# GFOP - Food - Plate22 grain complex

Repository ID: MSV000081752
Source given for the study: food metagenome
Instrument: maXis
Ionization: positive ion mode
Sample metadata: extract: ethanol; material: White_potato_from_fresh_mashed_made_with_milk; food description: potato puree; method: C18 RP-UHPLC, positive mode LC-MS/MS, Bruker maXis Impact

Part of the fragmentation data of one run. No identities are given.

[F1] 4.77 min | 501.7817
229.1509 100
136.0737 96
217.1316 70
185.1618 58
70.0648 48
383.2241 45
459.2956 41
245.1225 39
155.0795 33
213.1576 32
286.1700 31
346.1761 29
230.1555 21
412.2572 19

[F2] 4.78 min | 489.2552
489.2543 100
374.1800 20
318.1173 12
314.1626 11
375.1818 7
443.2519 7
136.0730 6
360.1774 5
301.1528 4
444.2543 4
429.2338 4
319.1195 4
344.1740 3
286.1392 3

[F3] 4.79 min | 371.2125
212.1242 100
156.0621 20
213.1272 11
170.0778 7
164.1035 4
144.0603 2
152.1053 2
112.0384 2
138.1263 2
182.1141 2

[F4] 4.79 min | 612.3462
199.1403 100
171.1470 77
133.0842 69
136.0732 67
583.3126 64
227.0990 62
187.1037 59
342.1748 56
344.1780 54
129.0999 46
610.3156 43
199.1058 35
229.1514 34
455.2585 33

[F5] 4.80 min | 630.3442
229.1516 100
133.0833 73
187.1036 71
89.0592 50
177.1083 32
110.0701 27
70.0641 20
116.0691 19
437.2286 17
129.0994 17
136.0747 16
230.1078 16
87.0444 15
215.1019 15

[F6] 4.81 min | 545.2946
173.1257 100
229.1508 85
201.1200 75
383.2231 57
155.0790 35
286.1727 35
217.1292 32
136.0730 30
300.1865 28
245.1248 26
399.1963 16
384.2232 14
459.3310 14
230.1541 14

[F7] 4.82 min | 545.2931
229.1498 100
173.1247 86
201.1189 72
383.2218 51
155.0789 37
136.0733 36
286.1700 34
217.1299 32
459.3279 27
245.1232 25
300.1858 24
70.0647 15
399.1956 14
384.2235 13

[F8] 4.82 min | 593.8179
201.1191 100
173.1253 77
116.0683 66
337.2171 61
300.1857 55
365.2126 44
155.0784 37
183.1456 36
245.1232 30
217.1299 28
399.1963 28
480.2731 26
136.0727 24
252.1295 23

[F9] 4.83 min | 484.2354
484.2359 100
383.1767 34
323.1574 12
384.1832 9
438.2277 6
136.0733 6
353.1680 4
318.1151 4
309.1490 4
322.1386 4
324.1610 4
369.1762 4
368.1678 3
229.0673 3

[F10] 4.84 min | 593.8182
201.1193 100
116.0681 88
173.1256 86
337.2164 75
300.1853 66
365.2117 47
155.0775 41
183.1455 37
136.0728 35
245.1232 31
252.1301 30
217.1301 30
399.1947 28
409.1711 22

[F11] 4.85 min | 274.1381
189.0508 100
123.0414 27
147.0412 26
115.0515 25
161.0557 22
171.0404 18
143.0466 18
274.1375 17
133.0617 15
272.1379 12
152.1022 12
190.0536 11
151.0968 8
105.0676 6

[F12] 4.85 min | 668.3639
245.1085 100
197.1247 15
344.1745 12
296.1911 12
246.1121 11
169.1294 8
227.0989 7
199.1038 6
70.0647 6
136.0728 5
217.1298 5
383.2674 5
395.2578 5
583.3142 4

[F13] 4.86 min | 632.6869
229.1492 100
136.0725 71
292.1241 36
199.1749 32
227.1699 29
230.1106 28
86.0943 25
169.1302 20
181.0930 18
70.0648 16
197.1254 16
258.1035 15
421.1663 14
198.1084 14

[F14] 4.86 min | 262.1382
177.0514 100
145.0254 65
117.0306 24
149.0562 21
262.1372 16
178.0534 11
217.1784 6
164.0691 6
89.0377 5
163.0330 5
135.0384 4
150.0579 4
90.0384 3
146.0306 3

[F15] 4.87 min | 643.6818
261.1550 100
233.1608 94
120.0782 90
116.0684 67
136.0725 59
169.1303 51
374.2367 44
86.0954 43
292.1233 41
155.0773 32
258.1025 29
70.0650 29
405.2068 27
249.1538 25

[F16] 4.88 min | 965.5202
261.1547 100
965.5194 77
374.2374 69
826.4443 48
233.1601 48
794.3939 35
827.4455 23
292.1234 22
421.1644 21
939.5281 19
405.2055 19
769.4217 17
375.2414 17
537.2997 17

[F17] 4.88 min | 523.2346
523.2346 100
408.1601 22
348.1401 14
477.2316 11
374.1765 8
409.1640 7
187.1411 7
318.1172 6
349.1438 5
229.1497 4
314.1580 4
463.2156 3
377.1421 3
478.2329 3

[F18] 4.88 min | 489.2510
489.2496 100
374.1781 27
136.0738 27
120.0783 25
318.1134 24
487.2109 21
242.1133 19
445.2593 19
330.1622 17
375.1803 13
198.1086 11
486.2590 11
129.0993 11
258.1054 9

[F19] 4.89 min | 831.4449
302.1672 100
201.1204 98
173.1252 97
284.1554 94
187.1396 48
397.2372 45
211.1416 45
187.1015 41
215.1343 36
116.0690 34
86.0950 26
110.0700 25
183.1456 23
576.3393 21

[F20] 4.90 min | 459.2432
459.2428 100
344.1684 15
413.2377 13
358.1836 12
302.1217 11
284.1494 10
298.1631 7
399.2223 5
345.1723 5
414.2406 4
353.2170 4
285.1542 4
359.1879 4
184.0965 4

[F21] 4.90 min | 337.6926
212.1241 100
156.0633 32
288.1978 24
175.1167 20
305.1563 18
253.1629 17
170.0774 12
112.0833 9
213.1268 8
86.0953 8
120.0785 7
185.1032 5
194.1160 5
322.1750 4

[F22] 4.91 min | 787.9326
229.1509 100
187.1420 71
215.1355 31
230.1542 12
184.0712 8
245.1096 8
187.1066 8
223.1531 8
251.1472 8
183.1461 7
230.1117 7
110.0689 7
787.9295 7
431.2089 6

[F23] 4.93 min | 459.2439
459.2433 100
344.1685 25
284.1491 17
413.2388 12
302.1220 10
358.1848 8
345.1731 7
285.1537 7
399.2231 6
298.1655 5
353.2184 5
184.0963 4
414.2405 4
270.1438 4

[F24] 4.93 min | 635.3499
187.1415 100
215.1367 33
217.0785 30
216.0946 26
183.1470 23
211.1382 17
110.0691 17
86.0948 15
188.1437 13
136.0722 13
101.0718 10
142.1200 9
234.1052 9
70.0647 8

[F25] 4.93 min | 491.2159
489.2537 100
491.2155 74
302.1227 29
318.1169 25
374.1808 22
259.1767 15
376.1404 11
358.1833 10
445.2104 9
314.1615 9
316.1205 8
443.2487 8
297.1565 7
375.1834 7

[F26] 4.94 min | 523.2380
523.2386 100
408.1621 18
374.1784 12
318.1176 11
477.2308 9
463.2242 7
409.1652 7
348.1438 6
375.1826 6
273.1206 4
314.1616 4
493.2231 4
260.1092 4
210.1093 4

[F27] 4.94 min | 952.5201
557.3234 100
187.1411 92
952.5212 68
230.1105 62
245.1110 54
234.1057 52
217.0791 51
211.1411 47
216.0918 45
215.1367 38
324.2216 34
347.1862 34
316.1834 29
242.1430 27

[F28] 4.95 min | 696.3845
245.1102 100
200.1368 56
583.3188 33
342.1765 23
455.2589 22
638.3442 20
228.1315 15
584.3218 13
472.2863 12
246.1136 12
217.1310 12
120.0796 11
427.2657 11
70.0653 10

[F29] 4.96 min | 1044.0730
245.1100 100
827.4205 45
583.3170 40
828.4232 19
584.3205 13
246.1132 11
455.2592 11
1032.5974 10
342.1764 9
355.1576 8
638.3430 8
472.2869 7
373.1666 6
865.4678 6

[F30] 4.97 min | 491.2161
491.2152 100
302.1227 40
358.1840 30
392.1678 21
298.1642 19
359.1900 14
332.1464 13
445.2115 11
447.2221 11
344.1698 10
303.1236 8
376.1409 8
259.1765 8
299.1683 7

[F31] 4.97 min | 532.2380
532.2381 100
345.1763 68
188.0681 17
344.1696 15
431.1814 13
346.1778 11
146.0580 11
403.1827 7
284.1490 7
371.1595 5
285.1530 5
302.1203 4
244.1223 4
355.1567 4

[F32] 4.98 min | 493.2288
493.2287 100
392.1694 23
332.1492 15
447.2241 13
344.1693 11
393.1732 8
284.1487 6
491.2166 5
333.1534 5
184.0971 5
433.2082 5
283.1416 4
387.2029 4
448.2263 4

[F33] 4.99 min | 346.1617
282.1462 100
256.1315 89
238.1198 71
328.1510 67
300.1550 62
240.1356 59
184.0734 56
270.1443 54
252.1350 50
210.0891 49
226.1208 41
298.1409 37
228.1017 29
210.1266 26

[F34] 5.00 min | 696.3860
245.1105 100
200.1376 48
583.3159 34
638.3437 23
455.2600 21
342.1792 20
246.1136 15
120.0794 15
212.1243 14
584.3209 12
427.2701 12
228.1327 10
217.1309 10
247.1114 10

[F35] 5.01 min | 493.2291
493.2292 100
491.2164 36
392.1695 25
302.1228 19
332.1485 18
447.2242 15
344.1696 13
284.1501 7
393.1735 7
333.1527 7
283.1404 6
376.1417 6
433.2086 6
184.0975 6

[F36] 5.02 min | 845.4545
245.1107 100
340.1584 34
583.3181 26
453.2407 24
226.1155 19
653.3554 19
455.2595 13
342.1759 11
173.1261 11
425.2449 10
638.3459 10
246.1128 10
827.4246 10
584.3228 8

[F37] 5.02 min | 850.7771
245.1112 100
340.1593 76
226.1164 57
453.2423 51
784.0721 45
784.4078 40
783.7370 38
173.1277 30
583.3167 21
425.2471 18
198.1205 16
246.1124 16
784.7383 16
653.3577 15

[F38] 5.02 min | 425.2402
152.1416 100
338.2068 27
298.1779 19
381.2489 18
153.1438 14
339.2143 9
96.0798 9
382.2520 8
299.1767 6
242.1170 5
425.2379 5
253.1672 5
423.2574 4
282.1449 4

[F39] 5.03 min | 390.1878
316.1512 100
317.1543 18
256.1303 13
390.1877 8
260.0891 5
288.1565 5
362.1567 5
298.1411 5
217.0838 4
245.0782 4
242.0796 4
159.0783 4
258.1097 4
242.1149 3

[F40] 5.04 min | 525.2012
525.2010 100
302.1230 33
392.1696 28
332.1490 19
376.1421 16
393.1739 12
303.1259 7
316.1222 7
331.1408 6
479.1978 6
333.1538 6
465.1799 5
377.1457 5
362.1537 4

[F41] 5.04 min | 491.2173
491.2184 100
302.1226 75
198.1101 47
358.1844 27
259.1782 20
298.1631 15
303.1255 14
330.1643 12
445.2133 11
344.1698 10
359.1881 10
257.1242 8
376.1412 8
392.1698 8

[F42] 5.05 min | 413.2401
413.2393 100
253.1670 22
353.2183 19
352.1495 11
393.2980 10
411.3141 9
411.2100 7
198.1499 6
254.1683 6
224.1611 6
197.1029 6
375.2987 5
354.2191 5
210.1115 5

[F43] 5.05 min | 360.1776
314.1721 100
258.1095 65
315.1746 18
272.1276 17
198.0910 12
246.1086 12
212.1074 12
259.1137 12
229.0835 10
183.0767 10
228.0998 10
210.0886 9
157.0651 9
254.1507 9

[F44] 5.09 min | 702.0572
173.1272 100
201.1217 63
216.0953 50
217.0792 45
284.1574 41
302.1676 40
86.0965 36
211.1429 33
187.1411 33
199.1796 32
231.1672 32
183.1486 30
136.0733 27
292.1270 23

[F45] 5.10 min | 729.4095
344.1787 100
583.3192 79
200.1387 73
638.3450 41
227.1015 37
584.3220 35
455.2620 33
228.1328 28
342.1793 27
245.1216 24
199.1043 23
229.1166 23
345.1827 22
308.1942 21

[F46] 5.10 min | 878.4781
344.1789 100
340.1581 39
453.2416 37
583.3190 35
653.3569 34
227.1011 26
226.1166 20
638.3463 17
345.1819 16
455.2591 15
425.2471 13
199.1059 12
654.3624 12
635.3432 12

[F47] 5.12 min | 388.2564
259.1780 100
260.1814 17
203.1162 13
304.1677 11
217.1310 5
191.1168 4
346.1381 2

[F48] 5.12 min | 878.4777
344.1790 100
245.1116 63
583.3197 55
453.2428 52
340.1598 48
653.3558 34
227.1004 27
226.1164 26
455.2621 25
638.3476 24
584.3199 18
345.1839 18
425.2472 18
342.1800 16

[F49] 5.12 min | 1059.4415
116.0695 100
1059.4406 54
187.1422 28
86.0956 23
217.1322 22
136.0743 21
120.0796 15
263.1353 12
245.1247 11
143.1160 11
70.0658 10
360.1884 10
74.0597 8
157.0956 8

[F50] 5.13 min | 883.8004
245.1111 100
340.1589 43
583.3203 34
453.2422 33
226.1168 22
344.1786 18
299.1583 18
827.4260 18
455.2612 16
425.2498 14
638.3457 14
584.3229 14
342.1776 14
246.1143 13

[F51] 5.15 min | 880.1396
245.1113 100
583.3208 40
453.2420 31
340.1592 29
299.1583 20
827.4255 18
455.2606 16
638.3463 15
584.3232 14
779.3876 14
342.1785 14
246.1142 13
344.1796 10
226.1158 9

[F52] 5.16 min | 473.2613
473.2614 100
358.1856 24
302.1233 15
298.1650 12
427.2566 10
359.1912 8
413.2416 5
428.2582 4
299.1695 4
303.1270 3
367.2364 3
284.1609 3
272.1134 3
297.1570 3

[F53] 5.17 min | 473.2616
473.2610 100
358.1857 23
302.1239 19
427.2563 13
298.1666 12
359.1906 10
413.2408 5
367.2363 4
257.1248 4
299.1700 4
428.2608 4
284.1605 4
303.1270 4
272.1139 4

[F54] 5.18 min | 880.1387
245.1108 100
583.3193 36
340.1595 28
453.2432 23
299.1594 19
827.4250 18
342.1791 14
584.3233 13
226.1162 12
638.3427 12
246.1137 12
455.2605 11
779.3901 10
186.0760 9

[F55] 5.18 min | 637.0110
212.1261 100
325.2088 55
353.2054 43
169.1319 26
198.1104 22
86.0952 18
213.1307 17
136.0726 17
116.0694 15
421.1677 14
155.0783 13
312.1554 12
197.1274 12
326.2100 12

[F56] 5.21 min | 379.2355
379.2356 100
319.2142 93
321.2297 37
320.2166 24
322.2322 4
262.1410 4
263.1493 3
275.1499 2
349.2281 2
291.1470 2
308.1526 2
252.0861 2
207.0910 2

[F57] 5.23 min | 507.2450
507.2448 100
392.1696 25
332.1494 17
461.2410 11
393.1723 10
358.1857 8
302.1226 6
447.2240 5
333.1542 5
462.2419 4
184.0980 4
297.1581 3
359.1895 3
401.2204 3

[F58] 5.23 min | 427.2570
427.2567 100
253.1666 20
313.1894 13
367.2338 13
409.2482 5
368.2370 4
254.1682 4
147.0796 3
197.1059 3
314.1887 2
270.1330 2
363.3009 2
425.2408 2
355.1637 2

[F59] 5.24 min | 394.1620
258.1258 100
320.1252 80
306.1264 51
394.1631 37
392.1657 35
274.1190 24
330.1468 21
376.1487 21
364.1500 21
346.1429 20
245.1135 20
321.1238 20
348.1552 15
334.1377 14

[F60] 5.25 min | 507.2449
507.2447 100
392.1702 29
332.1497 20
461.2408 10
358.1870 10
393.1729 9
302.1233 9
212.1255 7
333.1541 6
184.0971 6
462.2426 6
401.2198 6
447.2239 6
297.1564 6

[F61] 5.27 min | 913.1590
344.1787 100
583.3182 56
340.1575 40
453.2416 35
227.1009 31
299.1572 22
455.2614 20
345.1811 19
638.3469 18
584.3201 16
779.3880 14
199.1047 13
342.1798 13
327.1522 11

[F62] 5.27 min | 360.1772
165.0523 100
184.0742 51
228.0987 44
342.1674 40
314.1729 32
296.1609 30
270.1456 24
254.1489 20
135.0418 19
210.0893 19
198.0905 19
284.1596 18
155.0814 15
286.1409 15

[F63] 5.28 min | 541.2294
541.2294 100
392.1699 44
332.1493 26
393.1735 14
333.1532 9
495.2238 8
331.1421 6
184.0968 5
362.1577 5
361.1497 5
481.2083 4
319.1434 3
318.1447 3
435.2046 3

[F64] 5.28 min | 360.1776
165.0526 100
184.0745 42
228.0999 39
342.1677 33
314.1725 32
296.1617 30
284.1610 19
312.1567 19
254.1503 18
198.0897 18
270.1465 17
150.0303 16
210.0867 15
135.0429 14

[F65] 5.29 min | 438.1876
364.1512 100
365.1555 30
181.0837 17
438.1898 16
304.1311 15
436.1921 14
244.0946 8
410.1554 7
105.0698 6
121.0631 6
260.1030 6
374.1696 6
306.1115 5
290.1143 5

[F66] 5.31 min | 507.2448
507.2448 100
392.1700 19
358.1856 13
332.1491 12
302.1234 11
461.2395 7
393.1755 6
298.1652 6
359.1893 4
447.2234 4
333.1534 4
184.0973 3
462.2420 3
362.1591 3

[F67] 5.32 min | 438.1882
364.1515 100
365.1536 25
121.0636 21
244.0938 20
304.1299 16
181.0838 13
438.1881 12
410.1572 7
186.0891 7
290.1139 6
346.1397 6
107.0485 6
306.1096 6
245.0978 5

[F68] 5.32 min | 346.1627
272.1256 100
212.1056 21
273.1283 18
229.0835 14
198.0882 9
184.1102 8
244.0948 8
226.0859 7
155.0836 7
318.1311 7
254.1183 7
258.1090 6
143.0839 6
244.1261 6

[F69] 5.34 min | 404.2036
330.1671 100
331.1701 21
274.1053 20
262.1048 13
270.1461 11
404.2039 10
214.0846 6
202.0843 5
376.1730 5
302.1722 5
245.0791 5
217.0840 5
260.0898 5
316.1509 4

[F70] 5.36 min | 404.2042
330.1675 100
331.1707 19
274.1051 19
262.1048 13
245.0778 8
270.1457 6
376.1726 6
244.0931 5
202.0837 5
214.0837 5
260.0924 5
217.0834 5
302.1729 4
181.0840 4

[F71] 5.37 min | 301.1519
205.1318 100
260.1042 41
192.1234 14
206.1352 13
150.0900 12
176.1055 10
164.1270 9
301.1535 8
164.1057 8
163.1209 6
196.1178 5
162.0888 5
261.1106 5
81.0333 5

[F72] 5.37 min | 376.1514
135.0431 100
374.2658 59
86.0954 50
360.2158 47
168.0801 42
169.0873 34
330.1460 32
182.0925 32
170.0953 30
376.1497 27
226.0830 22
346.1423 21
272.1413 21
318.1456 17

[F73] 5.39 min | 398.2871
398.2877 100
380.2764 66
277.2129 41
181.0852 24
295.2238 23
381.2791 21
151.1096 19
165.1257 11
109.1000 10
294.2365 10
107.0868 8
278.2172 8
104.0710 7
249.2207 6

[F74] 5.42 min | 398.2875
380.2771 100
398.2864 87
277.2136 49
151.1097 31
295.2256 25
377.3149 21
381.2812 20
396.1752 19
165.1272 18
378.3112 18
107.0857 18
109.1005 16
278.2168 16
87.0434 16

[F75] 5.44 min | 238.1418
178.1207 100
136.1103 33
148.0743 22
109.0638 9
238.1414 8
179.1240 8
137.0966 5
119.0835 5
150.1263 4
149.0800 4
121.0890 3
109.0995 2

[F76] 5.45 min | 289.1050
201.0514 100
173.0572 46
215.0685 43
243.0632 30
225.0543 16
203.0674 15
202.0587 15
213.0527 14
197.0582 14
169.0608 11
214.0591 8
137.0590 8
141.0669 7
187.0712 7

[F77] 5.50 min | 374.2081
288.1719 100
374.2087 73
289.1754 21
244.1079 13
245.1160 8
87.0438 6
372.1925 4
246.1256 4
300.1552 4
258.1290 3

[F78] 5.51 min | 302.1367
175.0364 100
217.0475 15
151.0372 11
112.0763 10
176.0378 9
147.0396 8
218.0502 5
258.1269 3
131.0494 3

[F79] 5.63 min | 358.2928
312.2514 100
182.1162 88
294.2398 73
154.1207 39
164.1046 32
165.0891 30
286.1419 24
200.1265 23
276.2299 21
313.2541 19
119.0841 19
143.1419 19
198.1484 18
136.1114 17

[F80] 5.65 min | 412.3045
366.2982 100
412.3011 35
327.1828 35
367.3008 25
348.2894 21
394.2912 14
254.1736 13
236.1634 12
369.1571 11
283.1204 10
294.2408 10
255.1794 9
256.1851 8
349.2887 8

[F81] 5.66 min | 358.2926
312.2500 100
182.1156 95
294.2405 84
154.1214 39
198.1466 30
119.0846 30
164.1041 29
165.0897 28
200.1234 26
286.1434 24
276.2289 23
97.1003 23
277.2140 22
143.1421 19

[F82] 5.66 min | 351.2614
333.2512 100
335.2668 62
351.2613 61
287.2457 47
315.2395 32
289.2618 30
317.2560 24
205.1686 21
334.2542 14
207.1836 11
109.0744 10
288.2488 9
336.2696 9
316.2465 7

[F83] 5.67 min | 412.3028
366.2982 100
412.3008 63
277.2132 40
327.1838 29
348.2875 26
295.2248 26
367.3033 23
394.2925 23
254.1745 18
151.1109 17
236.1619 15
294.2383 14
165.1266 11
109.0999 11

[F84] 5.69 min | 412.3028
327.1828 100
366.2968 33
277.2129 23
284.1294 21
328.1856 19
295.2242 15
348.2850 14
394.2957 13
283.1213 13
151.1103 10
97.1007 7
367.3034 7
409.2979 6
118.0860 6

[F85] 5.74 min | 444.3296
286.1626 100
398.2890 92
444.3285 91
268.1516 54
98.0594 53
250.1414 43
232.1305 40
399.2904 27
126.0533 25
380.2744 22
287.1674 21
222.1458 19
147.0797 18
284.1833 17

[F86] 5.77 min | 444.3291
286.1628 100
398.2865 100
444.3282 81
98.0594 55
250.1408 48
268.1514 42
232.1299 36
380.2780 24
399.2911 23
222.1455 22
147.0787 21
284.1821 21
287.1648 17
143.1416 17

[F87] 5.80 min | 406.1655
284.1262 100
330.1307 59
270.1101 31
285.1288 21
224.1048 17
331.1344 12
256.0959 12
266.1154 11
406.1645 8
256.1298 7
271.1126 7
229.0835 6
378.1323 6
300.1211 5

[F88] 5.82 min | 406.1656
284.1254 100
330.1308 53
270.1109 36
224.1049 21
285.1291 21
331.1350 12
256.0946 11
266.1152 10
229.0827 8
256.1310 7
271.1144 7
406.1662 7
210.0899 6
133.0312 6

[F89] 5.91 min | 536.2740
476.2521 100
536.2726 39
375.1916 34
477.2556 27
344.1483 24
432.2628 21
430.2470 19
316.1516 18
376.1974 13
284.1242 12
490.2735 11
317.1589 9
256.1308 8
240.1395 7

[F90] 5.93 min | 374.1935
300.1568 100
240.1358 22
301.1604 17
374.1926 6
226.1202 6
272.1616 5
244.0948 4
229.0838 4
212.1413 4
270.1462 4
282.1465 4
241.1393 4
346.1620 4
286.1412 4

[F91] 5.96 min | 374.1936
300.1568 100
240.1360 21
301.1602 17
226.1210 7
374.1938 6
272.1620 5
241.1400 4
282.1462 4
212.1407 4
270.1467 4
239.1275 4
226.0851 4
229.0837 4
244.0946 4
